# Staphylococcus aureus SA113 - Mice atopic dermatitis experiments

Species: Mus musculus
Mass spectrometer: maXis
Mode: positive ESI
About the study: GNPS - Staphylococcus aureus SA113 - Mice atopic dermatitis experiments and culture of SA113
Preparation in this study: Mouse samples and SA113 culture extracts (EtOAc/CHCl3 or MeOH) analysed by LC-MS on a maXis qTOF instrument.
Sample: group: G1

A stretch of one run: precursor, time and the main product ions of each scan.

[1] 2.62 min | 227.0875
97.0617	9
111.0761	17
140.0519	10
142.0602	10
149.0506	12
149.0986	18
151.1109	9
162.1323	10
163.9353	15
167.0714	13
169.0817	10
173.0839	8
181.0509	49
181.1099	15
183.1045	8
187.0934	4
194.0531	10
198.0477	8
207.1380	9
208.1388	14
209.0856	6
209.1046	7
209.1578	10
210.0372	8
211.0909	11
227.0890	100

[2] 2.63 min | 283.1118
95.0484	2
106.0354	2
126.0337	1
139.0777	2
159.0935	2
174.0931	2
179.1125	1
183.0907	1
201.1027	1
209.0862	2
209.1217	1
210.0818	1
219.1039	1
219.1415	2
224.1338	1
238.1587	1
243.0392	1
247.1335	2
257.1492	2
261.0552	2
262.0666	1
264.1497	1
265.1436	11
267.1639	2
281.0929	2
281.1309	5
281.1460	4
283.1148	100

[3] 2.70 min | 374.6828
102.0524	5
120.0830	2
129.1026	3
147.1098	4
167.0792	50
168.0862	5
185.0921	17
209.1268	3
215.0846	20
216.0892	4
217.1315	11
218.1339	2
226.1528	7
233.0938	31
234.0929	3
235.0953	2
243.0801	19
244.0846	4
244.1642	100
245.1350	7
245.1631	12
261.0883	19
312.1316	2
340.1353	15
341.1376	4
365.6816	3

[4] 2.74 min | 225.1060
95.0830	7
123.0960	2
127.0792	7
139.0840	8
139.1094	9
143.1090	9
168.1762	3
183.0918	4
193.0559	9
207.0997	9
207.1399	11
225.1091	100

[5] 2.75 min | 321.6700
118.0823	25
121.1022	14
143.1164	100
149.0944	14
171.1127	38
179.0403	12
183.0666	13
191.0864	12
193.0782	14
198.1211	18
199.1252	16
207.1213	20
209.0926	19
224.1112	17
226.1009	17
226.1183	19
229.0843	19
229.1163	20
244.1329	13
261.0555	13
267.1949	20
270.2015	15
271.0851	17
287.1503	13
288.2025	14
295.0880	12
304.0964	13
305.1617	78

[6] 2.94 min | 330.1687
102.0556	12
113.0577	4
116.0712	4
120.0807	5
130.0517	7
143.1162	9
147.0994	4
148.0607	13
155.0672	4
168.0490	5
169.0965	9
169.1329	5
171.0781	4
171.1120	25
194.1232	4
217.1342	26
227.1011	12
245.0711	6
245.1144	100
246.1193	17
247.1176	6
251.0988	6
267.2172	5
268.1644	27
269.1561	4
295.1297	5
311.2029	4
316.1540	4

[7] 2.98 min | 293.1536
95.0792	16
109.0971	14
121.1050	13
122.0281	12
134.0381	8
135.0800	12
143.0836	13
155.0949	10
155.1102	19
173.0959	10
173.1163	28
174.1136	15
181.0659	8
183.1033	16
201.1122	29
203.0734	13
211.0744	20
219.1277	11
229.0620	10
229.1401	9
237.0849	10
249.1472	18
251.0908	8
273.1385	10
274.1121	11
275.1465	100
291.1129	15
291.2680	8

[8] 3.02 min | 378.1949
86.0940	19
87.0982	5
115.0827	6
132.1002	14
147.0766	5
167.0823	14
169.1324	7
173.1139	5
175.0722	14
183.1465	14
184.1091	8
195.0809	4
201.1232	15
203.0639	25
204.0692	5
207.0648	8
212.1039	56
213.1056	9
229.1552	100
230.1577	9
244.1292	30
288.1555	4
309.1515	4
316.1481	16
333.1328	8
343.1966	5
369.6811	7
370.1914	4

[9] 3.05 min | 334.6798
86.0974	5
87.0997	5
115.0864	4
132.1035	6
156.0943	5
161.0968	5
167.0818	10
183.1429	5
184.1053	4
185.1111	5
195.0769	11
197.1162	4
201.1232	100
202.1237	15
207.1089	6
212.1019	37
213.1030	4
229.1196	23
229.1544	42
230.1569	13
243.1175	13
261.1334	5
279.1985	5
291.1242	5
309.1472	5
317.1591	23
326.1620	4
327.1673	5

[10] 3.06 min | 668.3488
167.0781	6
181.0474	5
184.1032	8
185.0878	5
195.0757	6
196.0771	6
201.1248	4
212.1042	54
213.1064	8
215.1119	4
229.1545	76
230.1583	9
245.1329	6
309.1482	13
324.1469	6
326.1776	16
343.1602	4
343.1954	8
353.1780	5
367.1723	8
371.2015	4
383.1931	4
395.1872	4
407.1882	4
423.2303	5
440.2490	100
441.2543	21
442.2596	6

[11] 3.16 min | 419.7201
133.0619	3
155.0801	4
183.1493	7
213.0874	4
217.1317	11
230.1129	100
231.1136	12
240.1680	2
245.1286	10
252.1362	9
337.2236	11
365.2178	16
366.2242	3
399.1965	4

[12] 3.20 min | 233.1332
95.0474	4
95.0764	5
105.0725	7
109.0639	3
113.0624	6
123.0390	4
123.0798	9
124.0698	3
133.0697	3
133.1043	15
134.1034	15
151.0734	53
152.0827	4
152.1151	4
160.9924	3
169.0819	10
179.1077	15
187.0784	7
187.1012	12
189.1010	6
197.0751	4
197.1181	100
198.1102	6
215.0907	5
215.1282	76
216.1343	7

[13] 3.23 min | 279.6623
109.0629	17
116.0745	24
117.0713	16
120.0552	21
120.0821	61
121.0858	15
149.0189	40
166.0874	100
167.0878	25
167.1084	20
171.1469	45
177.0549	23
177.1278	15
189.1020	16
191.0979	16
192.0558	18
194.0555	16
199.0724	37
199.1324	20
199.1520	22
205.0816	17
231.1116	23
235.0954	38
245.1395	63
262.1540	16
263.1299	26
263.1673	37
263.2454	17

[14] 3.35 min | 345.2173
85.0312	8
110.0711	8
116.0701	21
141.0918	8
151.0701	8
161.0930	11
169.0654	8
177.0893	14
181.0497	24
183.1525	11
199.1087	11
200.0665	8
223.1544	41
224.1552	11
229.1124	9
229.1558	100
230.1561	20
234.1131	13
251.1511	68
252.1495	24
261.1275	13
293.1830	8
309.2070	8
311.1929	11
325.1697	8
329.2007	10
330.2018	9
343.0822	8

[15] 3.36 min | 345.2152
86.0925	9
93.0467	5
110.0714	40
116.0706	40
117.0743	9
138.0690	5
163.0676	4
167.1053	5
178.1337	18
179.1372	5
181.0515	12
182.0500	4
183.0547	7
183.1470	14
185.1144	5
207.0620	6
223.1537	30
224.1423	7
229.1237	8
229.1533	92
230.1576	21
235.1627	6
251.1511	100
252.1593	16
328.1323	5
331.1809	5
342.8759	5
343.1682	7

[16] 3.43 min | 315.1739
95.0823	7
107.0500	7
127.0782	10
147.0537	8
149.0592	14
151.1199	10
158.0786	7
159.0931	9
169.0584	8
181.0484	7
183.0967	11
191.1076	8
192.1140	9
207.1141	9
213.1025	10
225.0562	8
225.1048	12
238.0841	11
249.1340	10
251.1469	11
260.2097	9
273.1233	10
274.1006	9
279.1369	12
295.1253	11
299.1369	7
313.1616	13
315.1754	100

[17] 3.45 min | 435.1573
167.0732	30
181.0467	59
191.0679	10
197.1212	10
201.0591	13
219.0977	17
220.9912	10
223.0907	14
233.0787	100
234.0801	26
245.0791	23
245.1426	13
251.0908	15
252.0990	12
263.0826	30
277.0990	12
281.1411	12
305.1144	11
355.1217	11
370.1619	16
372.0786	11
379.2234	12
387.1341	11
387.1624	13
399.1438	11
400.1462	14
417.1537	42
435.1603	17

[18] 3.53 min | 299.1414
99.0796	6
100.9892	7
101.0611	8
119.0832	6
125.0303	8
137.0551	8
141.0531	6
168.0806	6
169.0959	6
179.1058	6
183.1032	10
185.1357	6
187.0836	8
203.1419	6
223.1385	6
224.0452	6
229.0634	6
239.1197	6
261.1364	7
263.1629	6
265.1369	11
281.1214	10
283.1520	30
284.1523	7
291.1408	7
297.1783	6
297.2146	9
299.1447	100

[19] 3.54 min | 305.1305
107.0518	32
107.0793	40
121.1025	48
130.0935	30
138.0646	51
150.0701	64
160.0692	36
167.0689	100
168.0728	50
169.0566	38
185.1096	57
205.1590	35
221.1566	37
223.1735	38
224.1443	39
227.1592	39
235.0925	39
243.0595	39
249.1484	37
261.1501	36
265.1183	39
269.1352	80
272.0732	36
282.0701	29
285.1771	51
288.1559	30
289.1977	39
303.1581	44

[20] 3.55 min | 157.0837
93.0666	14
95.0888	22
101.0286	16
101.0567	10
111.0789	15
122.8612	21
139.0718	14
157.0845	100

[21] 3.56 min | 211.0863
81.0665	69
99.0451	51
114.0598	48
137.0549	78
149.0308	100
149.0624	62
149.9223	23
153.1020	42
163.0183	49
169.1188	68
175.1241	44
192.1272	96
193.0936	55
193.1244	77
203.0023	49

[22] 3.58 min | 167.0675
109.0627	11
121.0969	12
123.0415	7
125.9808	10
143.9857	9
149.0988	12
151.0700	5
160.9927	6
167.0682	100

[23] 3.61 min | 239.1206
97.0639	47
151.0208	44
151.0417	56
181.1179	38
183.1046	22
187.1062	43
193.0839	100
217.0071	31
223.1208	13

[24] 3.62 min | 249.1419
97.0687	6
107.0867	5
122.1026	5
123.0753	4
151.0701	7
174.1156	3
187.1096	5
191.1040	6
237.0000	5
249.1455	100

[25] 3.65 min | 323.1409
133.0895	42
141.0551	49
143.0819	42
151.1099	39
164.0739	61
183.1067	100
185.1416	47
189.1096	50
190.0988	37
192.1222	46
193.1203	45
203.1110	54
212.0801	42
223.1294	68
225.1452	34
238.1226	56
247.0681	33
251.1477	38
255.0851	59
256.1978	54
259.1688	34
261.1832	31
271.1547	42
288.1971	42
303.1814	36
305.1862	46
305.2147	50
321.1446	32

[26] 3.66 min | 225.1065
93.0522	6
105.0663	6
108.0485	2
125.0875	7
127.0732	9
133.1004	6
141.0893	6
151.0764	9
151.1099	4
152.1148	4
155.1820	1
161.1002	11
162.0897	1
167.1462	6
179.1090	4
183.8699	2
186.0995	6
197.1246	15
207.1002	15
209.0767	6
209.1200	4
209.1557	2
225.1061	100

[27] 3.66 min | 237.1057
149.0428	5
155.1085	6
164.0773	3
180.9407	2
191.0638	3
193.0866	5
224.0698	3
237.1096	100

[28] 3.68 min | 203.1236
93.0703	70
111.1129	48
121.0984	90
139.1041	90
162.0564	69
169.0815	45
185.1205	92
186.0552	73
186.1174	100
188.1261	61

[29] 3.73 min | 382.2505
98.0688	22
107.0821	22
123.0439	23
125.0933	30
137.0493	17
149.0951	27
169.0441	19
171.1054	18
178.0521	21
179.1047	22
179.1302	30
185.0790	23
193.1218	22
212.0579	22
212.8591	23
226.1084	20
246.1429	17
249.1246	17
261.1379	17
262.2164	30
265.1391	18
290.2080	100
291.1536	17
309.2126	19
330.1808	21
358.1374	18
365.2295	20
380.2007	23

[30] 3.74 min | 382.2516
85.0668	10
99.0396	9
103.0722	9
119.0852	12
121.0983	9
123.0429	19
128.0787	8
146.0573	11
147.1163	8
163.1065	9
174.0654	12
174.1223	8
193.1304	10
195.1032	11
214.1182	11
215.1177	8
224.2044	8
225.1043	8
253.1825	11
259.1749	8
273.1396	9
290.2123	22
295.1565	8
340.1215	8
363.2161	14
365.1908	9
380.2057	21
382.2551	100

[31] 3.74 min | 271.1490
97.0614	34
111.0693	46
113.0657	65
133.1010	100
149.0630	21
152.0622	57
156.0599	52
169.1183	39
170.9963	19
180.1516	42
189.1313	56
197.1119	39
201.0857	51
207.0148	72
207.0710	57
209.1177	41
211.1337	43
211.1720	39
213.0882	71
219.1481	34
229.2126	42
237.1458	59
249.0378	44
251.2057	45
253.1330	52
253.8251	13
255.1121	36
255.9898	25

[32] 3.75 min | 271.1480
123.0785	100
127.0761	61
141.0702	26
163.1233	69
168.1046	60
169.1372	66
171.0838	44
191.1460	56
209.1910	70
211.1013	81
211.1721	34
215.1309	96
227.1058	44
229.2164	54
232.7401	20
251.0695	41
253.0990	54
253.1370	42
254.1435	54
255.1305	67
266.8110	28
269.2090	33

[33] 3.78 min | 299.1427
99.0435	7
101.0607	4
137.0892	3
141.0892	4
165.0730	5
173.0978	4
181.1238	4
189.1224	3
211.0775	2
219.0735	4
231.0787	5
233.0953	3
239.0860	3
239.1311	7
253.1537	3
257.2043	4
257.2697	5
258.2556	2
263.1704	3
272.0908	3
273.0634	4
279.1105	3
280.1636	3
281.1524	12
283.1873	5
295.0940	3
297.1433	3
299.1461	100

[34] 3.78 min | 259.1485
109.0696	52
111.0745	58
121.0653	73
129.0952	49
140.0763	49
157.1119	54
175.0856	53
185.1276	49
195.0966	51
197.1226	29
203.1245	100
225.0835	73
225.2854	17
226.1527	59
241.0695	27
242.1185	54
257.2470	84

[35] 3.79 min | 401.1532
97.0654	23
139.0768	23
163.0721	31
167.0720	66
174.0740	26
206.0917	25
207.0972	32
217.0842	100
219.0725	33
219.1003	21
229.1557	23
230.0759	21
245.1353	82
248.0845	24
265.0812	33
269.0782	43
278.0416	21
289.1732	27
289.1939	22
291.0901	23
311.0601	28
315.0883	35
321.1050	23
351.1314	30
365.1994	21
384.1535	31
399.2043	25
399.2545	36

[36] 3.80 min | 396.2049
113.0504	9
127.1128	11
129.0929	10
149.0584	9
153.0901	10
173.0574	17
173.0905	11
176.1098	10
187.1097	10
203.1296	19
218.1273	23
239.0845	11
244.1227	10
264.1693	100
265.1754	27
268.1743	12
295.2177	12
306.1802	12
333.2034	9
337.1566	10
349.2260	9
359.2163	18
361.1926	13
361.2130	16
377.1763	27
379.2719	11
394.2114	10
396.2095	57

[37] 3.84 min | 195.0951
123.0396	7
163.0351	6
178.8432	3
195.0981	100

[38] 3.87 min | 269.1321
105.0657	5
127.1485	10
134.9928	11
160.1157	10
163.1511	8
165.0498	8
167.0737	8
175.0264	7
179.0406	11
181.0912	17
183.1011	17
191.1006	9
192.1094	9
195.0999	6
197.1189	7
202.1141	12
203.1391	10
215.1347	6
222.1099	5
225.1151	10
233.0307	8
250.1523	9
251.1655	22
251.2045	8
253.1348	10
253.1699	9
267.2036	9
269.1324	100

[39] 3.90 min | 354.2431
103.0764	52
113.0360	17
113.0537	17
129.0543	16
145.0972	16
147.1021	16
149.1069	15
151.0724	13
151.0966	12
163.1111	13
167.1006	15
171.0696	13
191.1243	29
194.0870	14
223.0922	12
235.0640	14
238.9854	12
241.1072	13
279.1761	22
299.1658	13
307.2010	15
317.2263	15
319.1427	16
335.1761	24
335.2220	13
337.2295	23
352.2106	79
354.2445	100

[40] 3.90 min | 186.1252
75.0249	16
97.0652	12
101.0318	11
109.0556	10
127.0976	16
134.9609	8
143.8951	9
144.0886	13
145.0842	9
145.1025	10
146.1038	10
161.0948	12
163.1132	100
164.1232	9
167.1089	10
169.1028	3
172.9880	9
181.1176	23
186.1282	62

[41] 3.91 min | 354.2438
103.0766	93
109.1051	26
127.0752	36
133.0951	23
145.0956	25
147.0588	34
147.0884	26
147.1069	49
174.1278	22
179.1072	22
181.1208	22
196.0958	26
225.1122	29
230.1095	28
259.1728	33
273.1689	23
275.0692	24
275.1484	24
282.0571	25
292.1534	25
307.1470	26
307.1878	25
333.9435	29
335.1757	33
339.1815	23
351.1855	22
352.1439	24
352.2209	100

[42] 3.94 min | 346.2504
109.0968	7
119.0769	9
143.0523	9
161.0986	8
163.0262	10
173.0920	7
175.1390	9
177.0916	9
183.0466	7
189.1311	7
193.1642	8
211.1659	23
217.0480	7
223.0821	8
255.1817	12
264.2047	8
265.1424	7
275.1938	13
291.1868	13
293.2182	24
305.2328	10
309.2108	12
311.2203	100
312.2249	13
316.1429	11
327.2215	10
329.1980	7
344.1269	8

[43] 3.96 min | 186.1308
85.1057	3
93.0685	11
99.0580	7
111.0818	18
112.0811	9
127.0926	19
129.0885	8
139.0361	4
140.0786	8
145.0375	12
145.1033	11
151.0769	6
163.0563	8
163.0872	5
163.1138	100
164.1116	7
165.1216	8
169.0900	10
169.1182	8
170.1107	9
181.1277	13
183.1318	8
186.1305	40

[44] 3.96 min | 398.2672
95.0860	5
103.0743	29
125.0947	6
138.0631	7
147.1055	10
151.0370	8
157.1179	6
161.0541	5
169.0807	5
181.0021	6
191.1238	5
205.1268	5
210.0806	7
225.1102	7
226.1271	5
227.1087	5
241.0756	6
251.0862	6
255.0815	7
289.1925	6
317.1400	5
323.1818	5
363.2123	10
381.1802	7
381.2350	5
382.1556	7
396.2463	6
398.2679	100

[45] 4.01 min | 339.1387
103.0719	4
142.0930	4
167.0394	4
167.0712	100
168.0737	6
177.1294	4
181.0867	5
190.1240	5
194.1252	3
210.0805	5
211.1251	4
223.1307	66
224.1342	9
227.1498	5
233.0598	6
244.0756	5
264.1677	3
275.1218	4
283.1792	5
285.0782	4
291.1184	4
303.1569	3
309.1108	3
321.1685	5
322.1744	8
327.0788	5
337.1543	15
337.1981	65

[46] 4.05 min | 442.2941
103.0739	25
109.0607	6
125.0926	7
141.0891	6
147.1006	8
149.1299	7
177.0555	5
192.0747	5
211.0699	6
221.1093	5
227.1711	8
233.1876	6
237.1436	5
239.1380	11
273.0948	6
282.1628	6
284.2092	7
297.1827	10
309.0333	5
327.2202	6
341.2097	6
367.2198	6
380.1943	5
387.1407	8
393.2381	7
427.1947	6
440.2112	15
442.2969	100

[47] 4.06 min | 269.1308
93.0726	79
109.0713	70
115.0691	76
121.1061	100
125.0928	76
149.0567	97
149.0989	99
151.0309	48
151.0562	64
165.0890	77
176.0672	70
191.1116	42
195.0596	47
209.0898	52
211.0468	58
220.2502	38
223.1337	56
233.2268	68
241.1133	82
250.0738	65
251.1275	52
251.1648	68
267.1748	18

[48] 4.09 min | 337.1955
97.0634	5
130.0530	4
143.0673	4
167.0726	15
168.0683	3
169.1940	4
171.0968	4
174.0572	4
181.0881	4
186.1068	3
195.1676	4
201.1605	4
204.8278	3
243.1359	3
245.0654	5
249.1521	3
281.0471	5
288.1549	4
291.1883	4
292.1541	4
313.1396	3
314.1399	4
319.1409	4
319.1913	6
335.1548	6
335.1837	17
335.2223	6
337.1965	100

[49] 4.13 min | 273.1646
97.1010	53
99.0770	11
109.0645	13
125.0946	66
126.0937	25
135.0788	21
143.1098	21
153.0883	43
159.0792	10
165.0639	13
171.0984	25
171.1361	26
172.1396	9
175.0910	14
176.1167	17
189.1119	33
190.1181	19
191.1014	15
199.1204	11
199.1466	14
200.1340	12
217.1451	100
254.1305	11
255.1544	15
255.2130	14
256.1284	8
271.0627	8
271.1931	7

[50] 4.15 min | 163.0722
105.0331	29
134.9877	5
163.0745	100

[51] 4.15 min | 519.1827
95.0797	54
171.0996	55
171.1368	55
207.0893	44
215.1412	52
217.0894	74
227.1246	68
235.1469	62
245.1338	67
261.0989	78
267.0941	51
273.1874	47
283.1524	100
284.0321	48
291.1879	44
313.1931	59
319.1925	47
340.2444	44
347.1620	44
364.0765	43
398.1899	50
449.2331	48
461.2165	42
485.2634	45
503.2537	52
516.2358	48
517.2364	68
517.2626	52
